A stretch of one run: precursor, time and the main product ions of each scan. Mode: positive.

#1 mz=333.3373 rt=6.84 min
Peak m/z	INTENSITY
105.0331	31
107.0698	6
133.0838	14
141.1600	7
149.0601	100
150.0605	20
151.0962	28
152.0990	12
257.2259	6
306.2699	6

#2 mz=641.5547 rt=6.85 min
Peak m/z	INTENSITY
113.1338	22
117.0904	23
133.0863	69
177.1126	42
183.2098	27
221.1369	60
265.1645	26
271.2636	37
459.2782	100
460.2829	26

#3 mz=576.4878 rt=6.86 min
Peak m/z	INTENSITY
119.0890	11
261.1056	19
337.1056	27
338.1082	10
365.1361	18
395.3667	22
413.3757	100
414.3754	28
556.4307	17
573.4623	10

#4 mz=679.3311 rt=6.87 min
Peak m/z	INTENSITY
133.1006	4
178.9763	3
228.1866	3
337.1037	49
338.1083	11
365.1353	100
366.1407	28
367.1425	7
372.4554	4
677.4929	5

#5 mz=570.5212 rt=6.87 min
Peak m/z	INTENSITY
133.0856	18
177.1124	16
221.1386	8
265.1645	7
315.2888	10
371.2275	39
372.2324	9
553.4305	100
554.4345	33
555.4386	6

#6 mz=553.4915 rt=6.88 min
Peak m/z	INTENSITY
127.1495	22
133.0857	90
177.1113	71
183.2099	26
221.1389	47
283.1754	17
327.2029	16
337.1023	15
371.2279	100
372.2299	29

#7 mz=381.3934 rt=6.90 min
Peak m/z	INTENSITY
95.0843	89
105.0706	67
123.1170	56
145.1020	61
147.1221	45
159.1163	100
160.1208	52
163.1484	48
241.1945	56
294.1294	45

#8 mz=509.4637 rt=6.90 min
Peak m/z	INTENSITY
133.0867	38
134.0873	9
177.1126	46
183.2103	16
221.1377	15
271.2638	11
283.1700	15
316.2982	12
327.1999	100
328.2050	13

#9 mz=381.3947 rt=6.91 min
Peak m/z	INTENSITY
105.0692	84
109.1057	45
133.1021	68
145.1010	77
147.1185	100
148.1210	45
207.2109	91
261.2551	55
358.7466	46
362.3407	46

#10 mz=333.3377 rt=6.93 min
Peak m/z	INTENSITY
105.0332	40
133.0870	22
142.1757	7
143.0876	6
149.0594	100
150.0638	9
151.0949	40
177.1561	6
204.1342	7
331.2131	8

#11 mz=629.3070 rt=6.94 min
Peak m/z	INTENSITY
149.0662	73
163.0697	93
172.0096	66
193.1666	59
261.1102	100
351.1888	77
428.3559	82
582.3134	59
604.3848	59
611.4571	61

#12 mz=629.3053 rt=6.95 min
Peak m/z	INTENSITY
105.0323	70
145.1045	45
203.1440	67
261.1093	47
338.1046	100
339.1078	73
365.1290	75
428.3635	72
575.4026	47
611.4626	45

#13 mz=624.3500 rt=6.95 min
Peak m/z	INTENSITY
105.0313	62
163.0749	100
164.0763	43
221.1158	29
311.2531	29
337.1046	84
427.1753	18
428.3643	26
445.3614	20
621.4439	21

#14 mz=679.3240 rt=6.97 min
Peak m/z	INTENSITY
144.9799	4
211.2027	5
252.1111	4
337.1034	41
338.1105	13
361.2328	4
365.1364	100
366.1406	14
367.1421	8
676.4615	6

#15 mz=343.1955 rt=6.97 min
Peak m/z	INTENSITY
105.0326	18
162.8007	6
163.0742	100
164.0769	26
165.0971	7
169.1531	7
251.2448	6
293.2956	7
309.2104	9
339.1671	6

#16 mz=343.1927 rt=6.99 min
Peak m/z	INTENSITY
96.0913	8
105.0335	98
106.0345	8
121.1001	7
132.0994	7
163.0743	100
164.0782	28
171.0981	8
312.6708	8
325.1906	7

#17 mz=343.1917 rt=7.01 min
Peak m/z	INTENSITY
97.0272	6
105.0319	28
106.0346	9
135.0830	7
163.0752	100
164.0775	16
240.2356	10
307.2570	9
313.6879	6
341.2419	6

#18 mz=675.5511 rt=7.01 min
Peak m/z	INTENSITY
99.1183	3
144.0751	4
163.0764	9
337.1046	37
338.1075	7
365.1371	100
366.1395	9
377.2134	3
378.1369	3
672.4604	5

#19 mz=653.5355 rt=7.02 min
Peak m/z	INTENSITY
102.0637	3
113.0594	4
133.0843	5
333.1761	3
337.1039	100
338.1075	27
366.1371	4
377.2213	3
645.4477	5
646.4262	3

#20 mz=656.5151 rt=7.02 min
Peak m/z	INTENSITY
133.0847	12
337.1056	14
338.1057	17
365.1340	19
366.1438	11
645.4540	10
653.4601	81
653.9626	100
654.4655	36
654.9638	13

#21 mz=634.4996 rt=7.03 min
Peak m/z	INTENSITY
133.0862	19
261.1108	12
622.9338	14
623.4388	17
625.4162	11
631.2482	21
631.4501	68
631.9514	100
632.4521	44
632.9556	16

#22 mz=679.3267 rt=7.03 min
Peak m/z	INTENSITY
139.0074	5
337.1040	72
338.1034	28
339.1118	8
355.8080	5
365.1373	100
366.1377	32
367.1409	9
557.3981	6
677.4734	11

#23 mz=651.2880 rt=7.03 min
Peak m/z	INTENSITY
133.0822	6
337.1048	100
338.1088	18
365.1405	9
570.4570	7
575.4221	5
636.4354	6
644.9445	7
645.4507	9
649.3038	5

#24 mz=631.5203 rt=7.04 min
Peak m/z	INTENSITY
259.1622	6
261.1105	35
409.1241	36
410.1259	14
419.2255	8
507.1971	16
508.2012	7
622.9453	7
629.2351	100
629.4597	7

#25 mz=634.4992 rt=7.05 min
Peak m/z	INTENSITY
261.1056	16
337.1052	23
444.3555	21
477.3406	25
553.4317	19
631.2403	18
631.4434	49
631.9505	100
632.4461	44
632.9571	22

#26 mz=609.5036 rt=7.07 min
Peak m/z	INTENSITY
133.0877	16
163.0777	28
177.1086	16
330.3166	16
365.1278	13
395.3659	100
396.3704	27
531.3757	12
600.9224	19
603.8945	12

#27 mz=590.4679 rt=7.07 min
Peak m/z	INTENSITY
133.0848	20
337.0988	10
411.3613	14
578.9078	22
579.4111	24
581.3914	22
587.4210	86
587.9245	100
588.4264	55
588.9277	28

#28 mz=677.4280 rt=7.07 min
Peak m/z	INTENSITY
177.1198	5
195.0552	5
337.1042	48
338.1040	20
339.1077	8
343.1566	6
365.1352	100
366.1360	26
557.4005	9
675.4686	14

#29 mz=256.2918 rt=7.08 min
Peak m/z	INTENSITY
103.0766	38
105.0338	84
117.0883	31
123.0378	31
135.1177	32
145.0998	32
163.0739	100
172.1767	35
221.1564	34
240.2264	32

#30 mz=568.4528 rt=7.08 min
Peak m/z	INTENSITY
133.0862	13
177.1126	14
556.8979	31
557.4016	27
557.8983	15
559.3742	32
565.4094	85
565.9105	100
566.4118	66
566.9109	15

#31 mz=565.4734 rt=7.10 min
Peak m/z	INTENSITY
124.0798	19
133.0842	64
177.1089	28
365.1422	30
377.2136	21
405.2900	21
537.8594	20
556.9015	100
557.3932	72
562.4526	24

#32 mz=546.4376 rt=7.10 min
Peak m/z	INTENSITY
133.0854	16
177.1098	13
534.8852	36
535.3834	47
535.8896	13
537.3621	26
537.8603	18
543.3982	96
543.8993	100
544.4005	43

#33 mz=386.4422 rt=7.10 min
Peak m/z	INTENSITY
121.0981	5
140.1137	5
324.3495	7
336.9337	5
350.3755	7
366.3348	8
367.1828	6
368.3883	100
369.3915	25
377.2136	6

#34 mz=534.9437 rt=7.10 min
Peak m/z	INTENSITY
102.0697	45
133.0841	56
177.1087	34
221.1396	33
371.7844	40
436.7720	100
490.8599	39
526.3654	55
531.8459	35
533.3708	40

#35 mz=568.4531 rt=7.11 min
Peak m/z	INTENSITY
133.0846	38
221.1328	31
365.1359	28
556.8954	45
559.3755	47
565.3540	34
565.4073	57
565.9084	100
566.4102	43
566.9120	25

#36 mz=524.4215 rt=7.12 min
Peak m/z	INTENSITY
133.0855	19
512.8698	72
513.3716	50
513.8766	19
515.3492	42
515.8479	26
521.3832	100
521.8849	100
522.3871	28
522.8941	11

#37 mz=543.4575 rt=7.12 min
Peak m/z	INTENSITY
133.0854	39
307.2572	21
331.1591	21
337.1048	67
498.4893	24
534.8838	100
535.3839	46
537.3573	33
537.8585	31
541.4501	23

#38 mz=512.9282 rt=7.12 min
Peak m/z	INTENSITY
133.0870	98
177.1102	89
265.1598	89
309.1847	70
406.2447	97
414.7574	81
417.2353	100
504.3598	69
509.8291	66
511.3308	66

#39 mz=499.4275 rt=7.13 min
Peak m/z	INTENSITY
133.0856	10
177.1122	8
392.7492	6
490.8574	100
491.3588	52
491.8604	17
492.3613	6
493.3358	42
493.8369	21
494.3402	6

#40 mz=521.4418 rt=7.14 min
Peak m/z	INTENSITY
177.1111	21
178.1154	14
505.3630	14
512.8701	100
513.3687	40
513.8727	45
515.3419	37
515.8481	22
519.3253	15
519.8385	14

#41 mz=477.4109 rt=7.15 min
Peak m/z	INTENSITY
133.0852	13
370.7345	11
371.2315	7
373.2109	10
468.8459	100
469.3466	62
469.8482	16
471.3238	33
471.8256	15
472.3263	8

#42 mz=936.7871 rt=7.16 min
Peak m/z	INTENSITY
133.0861	48
177.1141	48
221.1377	76
307.2660	38
353.2151	49
611.3511	35
675.8101	35
796.5974	45
919.6542	100
920.6534	40

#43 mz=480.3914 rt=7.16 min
Peak m/z	INTENSITY
133.0843	25
373.2118	21
468.8439	91
469.3443	94
469.8495	31
471.3194	100
471.8219	45
477.3577	48
477.8615	37
478.3592	23

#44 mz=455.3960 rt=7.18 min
Peak m/z	INTENSITY
133.0841	34
340.2085	12
348.7223	17
438.3189	15
438.8171	13
446.8301	100
447.3324	56
447.8345	21
449.3094	72
449.8102	31

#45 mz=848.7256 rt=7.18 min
Peak m/z	INTENSITY
117.0912	16
133.0867	19
141.1598	16
177.1099	29
285.2786	23
309.1907	26
373.3307	15
831.6036	100
832.6049	44
833.6094	18

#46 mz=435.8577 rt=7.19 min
Peak m/z	INTENSITY
254.1413	15
329.1873	29
340.2059	16
399.3272	14
424.8184	47
425.3187	47
425.8146	20
427.2957	100
427.7978	31
433.8406	14

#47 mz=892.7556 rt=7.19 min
Peak m/z	INTENSITY
155.0930	74
177.1137	91
242.0973	74
337.0998	91
588.3906	97
653.3088	82
809.5632	100
875.6214	94
876.6368	100
889.5431	94

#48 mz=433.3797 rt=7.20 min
Peak m/z	INTENSITY
133.0879	21
194.0270	13
233.0699	13
318.1949	14
326.7121	15
329.1895	25
424.8182	79
425.3175	47
427.2927	100
427.8002	23

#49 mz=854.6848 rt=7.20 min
Peak m/z	INTENSITY
95.0804	25
180.1218	27
524.3024	24
624.2626	27
833.6034	27
834.6317	33
843.9371	24
850.6354	100
851.5322	29
851.6426	75

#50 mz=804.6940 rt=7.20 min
Peak m/z	INTENSITY
133.0848	16
177.1124	16
285.2774	24
293.1788	30
294.1812	15
548.4075	16
743.5555	12
787.5797	100
788.5820	36
789.5683	14

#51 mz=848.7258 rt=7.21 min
Peak m/z	INTENSITY
107.0813	27
133.0867	32
177.1085	44
221.1393	28
293.1766	69
311.1859	33
592.4531	39
831.6100	100
832.5951	49
845.5339	40

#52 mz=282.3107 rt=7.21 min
Peak m/z	INTENSITY
111.1175	24
121.1021	27
128.1078	25
139.1128	26
149.1322	36
156.1381	28
243.2322	33
247.2433	89
248.2470	25
265.2511	100

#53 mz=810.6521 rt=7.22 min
Peak m/z	INTENSITY
134.0888	32
365.1241	30
790.5854	24
793.5454	30
806.6070	100
807.4343	26
807.5389	25
807.6098	71
808.4073	25
808.5544	25

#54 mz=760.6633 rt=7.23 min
Peak m/z	INTENSITY
133.0860	35
177.1132	18
221.1391	17
241.2477	19
285.2797	32
309.1854	16
329.3051	18
397.2462	22
743.5507	100
744.5573	93

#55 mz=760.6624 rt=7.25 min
Peak m/z	INTENSITY
133.0858	26
177.1149	22
203.1327	12
221.1380	13
285.2750	15
329.2973	20
449.2966	20
743.5500	100
744.5491	55
745.5578	17

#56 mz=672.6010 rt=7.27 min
Peak m/z	INTENSITY
133.0854	20
177.1132	18
221.1376	9
265.1634	10
285.2782	16
329.3040	9
459.2798	13
655.4990	100
656.5046	52
657.4991	11

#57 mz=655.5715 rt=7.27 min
Peak m/z	INTENSITY
133.0861	100
177.1113	82
221.1377	45
269.2514	22
285.2798	81
309.1849	23
329.3005	41
337.1052	87
338.1074	43
459.2736	26

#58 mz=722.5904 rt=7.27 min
Peak m/z	INTENSITY
265.1692	56
272.2352	46
277.0956	48
337.0927	54
384.2313	50
453.0650	48
508.4573	48
718.5674	100
719.1630	50
719.5512	58

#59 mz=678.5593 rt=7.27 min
Peak m/z	INTENSITY
287.2925	10
337.1042	77
338.1065	10
365.1358	100
366.1366	31
367.1394	8
658.5005	8
674.5286	14
675.5379	16
676.5331	11

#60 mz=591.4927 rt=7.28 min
Peak m/z	INTENSITY
107.0513	10
111.1142	9
139.0330	11
226.1576	9
306.1759	11
411.3620	100
412.3676	40
413.3622	15
429.3681	20
589.4150	24

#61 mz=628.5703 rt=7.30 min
Peak m/z	INTENSITY
133.0860	18
177.1124	13
221.1375	12
241.2502	8
285.2798	18
329.3072	10
415.2538	17
611.4722	100
612.4758	43
613.4800	11

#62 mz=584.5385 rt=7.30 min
Peak m/z	INTENSITY
133.0853	10
177.1103	11
221.1386	10
265.1663	10
285.2770	16
329.3055	10
371.2278	15
479.3947	4
567.4460	100
568.4509	25

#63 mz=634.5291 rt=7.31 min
Peak m/z	INTENSITY
105.0337	52
107.0505	44
288.9904	44
291.1591	54
337.1077	84
431.3913	44
567.4795	46
614.4881	57
630.4951	51
631.5055	100

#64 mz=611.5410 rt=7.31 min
Peak m/z	INTENSITY
133.0857	100
177.1121	56
197.2289	83
221.1369	94
267.1640	57
285.2821	40
329.3047	45
371.2225	63
415.2489	33
523.4077	38

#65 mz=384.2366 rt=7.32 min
Peak m/z	INTENSITY
143.9952	8
233.0803	10
234.0767	9
251.0868	15
252.0872	13
272.0672	100
273.0685	17
275.1430	10
301.1482	11
319.1563	10

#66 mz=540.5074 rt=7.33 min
Peak m/z	INTENSITY
133.0860	13
177.1124	11
221.1385	5
265.1624	5
285.2792	9
327.2005	18
329.3055	8
523.4206	100
524.4250	31
525.4272	6

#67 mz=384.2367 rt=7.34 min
Peak m/z	INTENSITY
105.0704	39
145.1020	32
206.0876	29
208.0791	34
243.2240	29
252.0784	29
272.0674	100
273.0723	57
337.1663	27
345.2802	28

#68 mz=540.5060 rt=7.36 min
Peak m/z	INTENSITY
133.0857	21
177.1115	24
221.1372	13
285.2773	19
327.1998	15
328.2079	8
329.3020	19
523.4200	100
524.4211	41
525.4299	12

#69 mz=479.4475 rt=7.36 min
Peak m/z	INTENSITY
133.0856	69
134.0888	27
177.1127	78
195.1227	27
241.2566	35
283.1758	100
284.1754	28
285.2812	52
329.3073	31
443.3459	34

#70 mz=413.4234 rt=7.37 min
Peak m/z	INTENSITY
105.0724	37
106.0796	30
131.0757	24
147.1164	36
159.1153	39
187.1568	24
290.0629	23
394.3607	24
395.3677	100
396.3765	27

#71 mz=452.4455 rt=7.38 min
Peak m/z	INTENSITY
133.0856	25
177.1127	9
221.1387	4
239.1490	27
240.1516	4
285.2761	7
413.3793	7
435.3683	100
436.3713	32
437.3705	7

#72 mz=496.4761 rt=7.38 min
Peak m/z	INTENSITY
133.0859	11
134.0873	6
177.1123	11
221.1345	6
265.1660	6
283.1748	15
285.2800	8
329.3045	7
479.3938	100
480.3959	34

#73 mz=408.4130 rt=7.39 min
Peak m/z	INTENSITY
133.0874	13
177.1107	13
195.1229	50
196.1270	5
197.2269	4
241.2518	5
285.2774	5
347.3209	4
391.3412	100
392.3449	36

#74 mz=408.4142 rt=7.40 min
Peak m/z	INTENSITY
133.0857	16
151.0955	6
177.1129	11
195.1221	46
196.1255	5
285.2776	11
286.2851	4
391.3410	100
392.3446	23
393.3487	8

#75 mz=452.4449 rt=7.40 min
Peak m/z	INTENSITY
89.0581	9
133.0858	21
151.0952	11
177.1129	13
221.1313	15
239.1483	31
240.1515	13
285.2765	9
435.3649	100
436.3687	34

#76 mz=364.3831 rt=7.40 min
Peak m/z	INTENSITY
127.1520	4
133.0858	28
141.1630	4
151.0965	100
152.0990	9
197.2224	9
259.2593	6
285.2804	6
347.3148	71
348.3146	11

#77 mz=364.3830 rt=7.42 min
Peak m/z	INTENSITY
107.0682	9
133.0866	40
151.0962	100
164.0768	10
184.9978	7
243.0951	18
260.7426	7
285.2782	18
347.3134	92
348.3201	21

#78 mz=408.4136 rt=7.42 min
Peak m/z	INTENSITY
103.9565	11
133.0881	18
177.1625	13
195.1220	43
196.1405	12
329.3019	17
337.2054	17
391.3416	100
392.3475	12
393.3545	14

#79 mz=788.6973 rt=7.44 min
Peak m/z	INTENSITY
115.1120	82
173.1523	100
174.1574	53
231.1963	81
233.1695	42
289.2394	50
477.3519	56
524.3941	47
771.5804	64
786.5287	42

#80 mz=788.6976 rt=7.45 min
Peak m/z	INTENSITY
105.0745	30
115.1125	32
173.1510	100
175.1337	42
231.1967	67
307.2486	52
347.1634	30
449.3149	31
477.3543	30
771.5888	45

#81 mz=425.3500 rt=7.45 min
Peak m/z	INTENSITY
109.1004	70
135.1199	50
161.1331	46
176.1150	42
255.1669	52
351.1797	46
389.3110	52
399.3196	52
405.3385	44
423.3542	100

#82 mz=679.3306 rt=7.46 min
Peak m/z	INTENSITY
133.1006	5
161.1393	4
275.1266	6
333.1811	4
337.1047	47
338.1057	11
365.1348	100
366.1390	23
367.1444	6
676.4460	4

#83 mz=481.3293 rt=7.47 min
Peak m/z	INTENSITY
115.0575	94
127.0329	77
138.0971	77
157.1251	84
195.1281	90
321.2406	81
333.1883	77
339.1048	81
356.3479	77
466.3835	100

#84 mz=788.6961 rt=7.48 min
Peak m/z	INTENSITY
115.1161	100
151.1417	75
173.1529	94
181.1239	64
231.1938	81
275.1826	69
475.2661	69
475.3152	78
560.2837	81
771.5778	81

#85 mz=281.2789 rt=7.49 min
Peak m/z	INTENSITY
109.1011	48
123.1169	17
135.1187	21
147.1166	32
149.1306	27
151.1142	37
165.1299	19
221.2341	20
245.2264	100
263.2374	56

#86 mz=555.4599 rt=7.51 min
Peak m/z	INTENSITY
103.0724	14
133.0921	26
241.1454	14
309.2799	100
310.2799	43
546.8860	38
547.3855	28
547.8740	16
548.9025	14
549.3693	19

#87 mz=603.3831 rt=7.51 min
Peak m/z	INTENSITY
133.0845	26
142.9426	28
144.9703	25
159.1102	25
195.0615	28
261.1118	79
365.1357	100
366.1303	54
429.3863	29
601.3913	34

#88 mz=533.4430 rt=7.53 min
Peak m/z	INTENSITY
133.0842	17
309.2796	100
310.2850	31
311.2730	17
321.2368	26
365.2266	17
524.8734	40
525.3735	32
527.3483	21
531.3844	18

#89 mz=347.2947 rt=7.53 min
Peak m/z	INTENSITY
111.1163	48
115.0745	52
201.1593	48
219.0382	48
257.2258	44
275.1924	60
313.2159	46
325.2105	44
345.2074	84
345.2352	100

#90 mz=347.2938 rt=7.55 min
Peak m/z	INTENSITY
105.0337	36
128.0680	29
151.0953	26
154.1288	27
211.1760	32
218.2033	30
293.0265	26
307.1962	74
325.2068	30
345.2398	100

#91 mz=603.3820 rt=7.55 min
Peak m/z	INTENSITY
133.0868	37
255.0461	26
261.1071	29
309.2697	28
365.1351	100
366.1449	42
499.3611	28
523.4129	34
523.4399	55
601.4103	25

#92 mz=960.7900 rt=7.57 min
Peak m/z	INTENSITY
105.0713	6
133.0856	10
221.1400	8
243.1474	6
309.2782	100
310.2831	29
311.2851	7
943.6582	18
944.6619	9
945.6789	6

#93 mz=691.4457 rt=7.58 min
Peak m/z	INTENSITY
133.0915	10
347.2509	28
348.2572	15
365.1355	100
366.1376	31
500.3509	8
571.4200	37
572.4106	19
573.4238	7
687.5442	9

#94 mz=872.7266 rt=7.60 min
Peak m/z	INTENSITY
109.1015	13
309.2791	100
310.2819	18
311.2865	7
441.3682	5
595.3353	6
615.4388	5
855.6108	17
856.6024	10
869.6549	5

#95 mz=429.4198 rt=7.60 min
Peak m/z	INTENSITY
159.1305	29
243.0824	24
327.2632	26
332.2578	39
393.3456	36
400.0593	39
411.3623	100
412.3635	60
413.3775	40
427.3055	32

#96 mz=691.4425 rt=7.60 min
Peak m/z	INTENSITY
233.1526	48
347.2524	32
365.1381	53
366.1370	42
391.2832	43
571.4096	100
611.4726	52
664.4766	30
688.5239	39
689.4894	33

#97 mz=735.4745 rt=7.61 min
Peak m/z	INTENSITY
261.1089	21
283.1224	21
337.1024	24
365.1313	49
367.1447	22
615.4457	100
616.4528	36
617.4501	27
634.4576	25
733.3868	24

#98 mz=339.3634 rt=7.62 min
Peak m/z	INTENSITY
121.1032	8
139.1112	4
157.1193	6
181.1590	6
195.1749	7
219.2098	6
233.2261	5
303.3040	10
321.3172	9
337.1044	100

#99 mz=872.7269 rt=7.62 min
Peak m/z	INTENSITY
175.1375	5
265.1792	7
309.2766	100
310.2811	13
311.2793	9
365.1358	7
405.2939	5
595.3179	6
855.5978	12
856.6068	6

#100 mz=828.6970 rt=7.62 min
Peak m/z	INTENSITY
99.0451	5
173.1526	5
231.1978	4
307.2034	4
309.2785	100
310.2827	20
811.5760	12
812.5804	5
825.5665	4
826.4317	4

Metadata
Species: Homo sapiens
MS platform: maXis
Material: skin swab
Dataset: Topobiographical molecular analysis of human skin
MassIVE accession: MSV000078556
